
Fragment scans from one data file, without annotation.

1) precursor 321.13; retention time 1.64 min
295.06 <589> 276.67 <574> 270.40 <531> 230.80 <572>
220.06 <987> 201.06 <560> 189.27 <590> 184.01 <616>
163.53 <664> 148.80 <590> 84.96 <999> 81.70 <603>
65.60 <677>

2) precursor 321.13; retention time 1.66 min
303.12 <999> 301.64 <108> 245.30 <101> 216.96 <148>
216.94 <291> 202.42 <85> 80.44 <90> 66.72 <76>

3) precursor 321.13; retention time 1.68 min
233.89 <645> 223.50 <661> 220.06 <999> 206.13 <820>
195.25 <576> 178.02 <557> 165.07 <637> 134.81 <608>
104.43 <597> 104.21 <645> 95.28 <573> 84.96 <725>
73.42 <602>

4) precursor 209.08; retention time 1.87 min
192.94 <100> 152.93 <148> 134.92 <999> 116.91 <225>
90.95 <193> 90.83 <103> 79.02 <786> 76.18 <106>
72.94 <169> 61.01 <194> 53.05 <126>

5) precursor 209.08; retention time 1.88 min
203.91 <102> 185.96 <634> 176.95 <102> 167.95 <481>
152.93 <118> 146.95 <129> 134.92 <999> 111.64 <94>
79.02 <143> 78.09 <94> 72.41 <101> 65.38 <90>
64.39 <102> 62.28 <129> 60.18 <113> 59.22 <97>
54.22 <90> 50.46 <83>

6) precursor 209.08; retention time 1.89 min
185.96 <999> 167.95 <773> 149.94 <99> 146.95 <109>
134.92 <268> 104.13 <62> 58.00 <62>

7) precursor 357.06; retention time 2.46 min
241.84 <80> 227.30 <75> 220.06 <116> 151.05 <234>
151.04 <999> 141.05 <82> 85.33 <79> 77.66 <77>

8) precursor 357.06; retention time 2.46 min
357.06 <266> 216.49 <88> 216.47 <80> 207.03 <42>
173.02 <999> 151.04 <668> 75.13 <44> 56.76 <45>

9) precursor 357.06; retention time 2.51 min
262.60 <522> 245.48 <539> 220.07 <894> 151.05 <506>
151.04 <999> 145.93 <499> 83.90 <441> 75.20 <507>
69.29 <433> 61.74 <497> 59.80 <475> 59.79 <447>
56.21 <428>

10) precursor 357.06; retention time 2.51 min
216.48 <708> 178.64 <167> 173.02 <999> 151.04 <645>
118.91 <121> 114.08 <125> 76.06 <128> 55.00 <128>

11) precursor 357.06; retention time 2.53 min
332.98 <503> 236.39 <452> 220.06 <662> 207.52 <449>
203.87 <418> 151.04 <999> 53.27 <435>

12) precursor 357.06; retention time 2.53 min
216.50 <634> 216.47 <393> 179.92 <211> 173.02 <915>
151.04 <999> 111.42 <234> 91.00 <242> 51.16 <252>

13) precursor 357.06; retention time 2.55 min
344.42 <940> 261.76 <921> 220.07 <999> 153.36 <798>
151.04 <899> 101.76 <839> 98.44 <970> 93.14 <879>
66.79 <825> 62.87 <865> 62.28 <746> 62.25 <746>

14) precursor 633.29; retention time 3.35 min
352.72 <567> 308.16 <539> 254.99 <506> 170.47 <421>
89.22 <473> 88.36 <455> 69.03 <597> 60.43 <550>
57.07 <999>

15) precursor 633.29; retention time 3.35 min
589.30 <564> 571.29 <134> 507.13 <28> 304.24 <47>
287.11 <999> 269.10 <110> 212.57 <22> 191.72 <28>
185.04 <32> 124.81 <22> 85.06 <43> 60.48 <25>

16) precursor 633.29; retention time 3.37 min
433.83 <731> 260.37 <721> 220.07 <878> 220.05 <999>
125.90 <719> 125.03 <916> 117.31 <605> 90.66 <685>
86.07 <653> 78.35 <768> 76.80 <618> 70.28 <673>
66.33 <701>

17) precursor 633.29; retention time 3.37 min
589.30 <610> 571.28 <89> 304.24 <87> 287.11 <999>
132.36 <47> 95.16 <41> 92.44 <47> 54.64 <50>
50.98 <42>

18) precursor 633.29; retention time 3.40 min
589.30 <682> 561.49 <114> 304.24 <163> 287.11 <999>
217.62 <114> 133.23 <93> 114.49 <117> 85.01 <89>

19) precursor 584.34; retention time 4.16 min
577.72 <23> 514.04 <21> 232.71 <22> 145.05 <25>
127.04 <39> 109.03 <22> 99.04 <21> 97.03 <76>
86.07 <32> 85.06 <224> 85.03 <36> 81.03 <24>
70.04 <39> 69.03 <423> 62.90 <21> 61.03 <31>
58.07 <131> 57.07 <999>

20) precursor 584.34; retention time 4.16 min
220.07 <20> 145.05 <38> 128.04 <36> 127.04 <278>
97.03 <81> 95.02 <22> 86.07 <176> 85.06 <999>
85.03 <39> 69.03 <249> 61.03 <30> 58.07 <116>
57.07 <786>

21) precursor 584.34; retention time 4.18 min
581.27 <22> 579.21 <22> 523.54 <22> 336.10 <24>
220.06 <29> 127.04 <75> 109.03 <32> 97.03 <94>
96.96 <21> 86.07 <42> 85.06 <198> 85.03 <83>
70.04 <33> 69.03 <332> 61.03 <45> 58.07 <149>
57.07 <999>

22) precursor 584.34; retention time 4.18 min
304.27 <22> 304.23 <24> 248.12 <25> 247.12 <69>
229.11 <32> 214.88 <115> 145.05 <38> 128.04 <62>
127.04 <320> 99.04 <20> 86.07 <162> 85.06 <999>
69.03 <92> 58.07 <76> 57.07 <480>

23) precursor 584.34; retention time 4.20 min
310.85 <67> 226.59 <63> 220.07 <76> 177.88 <65>
177.86 <70> 155.16 <87> 85.06 <336> 85.03 <75>
70.04 <89> 69.03 <347> 58.07 <103> 57.07 <999>

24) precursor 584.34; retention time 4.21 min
378.02 <90> 220.09 <104> 201.70 <72> 166.22 <83>
145.05 <80> 127.04 <179> 100.14 <87> 96.62 <102>
85.91 <81> 85.06 <999> 69.03 <151> 57.07 <924>

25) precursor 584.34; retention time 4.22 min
271.69 <77> 214.89 <739> 127.04 <130> 112.73 <84>
100.34 <89> 86.07 <190> 85.06 <999> 83.71 <81>
80.19 <78> 69.82 <82> 59.50 <92> 57.07 <556>
52.62 <80>

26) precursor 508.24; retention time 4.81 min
508.24 <870> 490.23 <47> 462.24 <32> 429.44 <23>
379.20 <999> 378.22 <20> 361.19 <497> 360.20 <141>
215.26 <33> 215.23 <107>

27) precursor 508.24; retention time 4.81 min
379.19 <999> 361.19 <339> 360.21 <181> 159.54 <44>
72.11 <47> 66.97 <40> 64.49 <38>

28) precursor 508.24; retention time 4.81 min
482.40 <776> 220.07 <999> 180.45 <841> 169.12 <802>
106.43 <767> 78.30 <739> 72.66 <805> 65.34 <709>
54.12 <829>

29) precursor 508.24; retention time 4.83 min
379.20 <999> 361.18 <331> 360.21 <97> 271.15 <77>
220.07 <97> 134.84 <75> 94.09 <74> 87.40 <79>
58.02 <74>

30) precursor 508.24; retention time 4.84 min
508.24 <680> 387.23 <36> 379.20 <999> 361.19 <473>
360.20 <139> 304.26 <59> 269.06 <34> 234.65 <37>
215.24 <268> 98.87 <35> 88.97 <32> 72.71 <34>
63.51 <31>
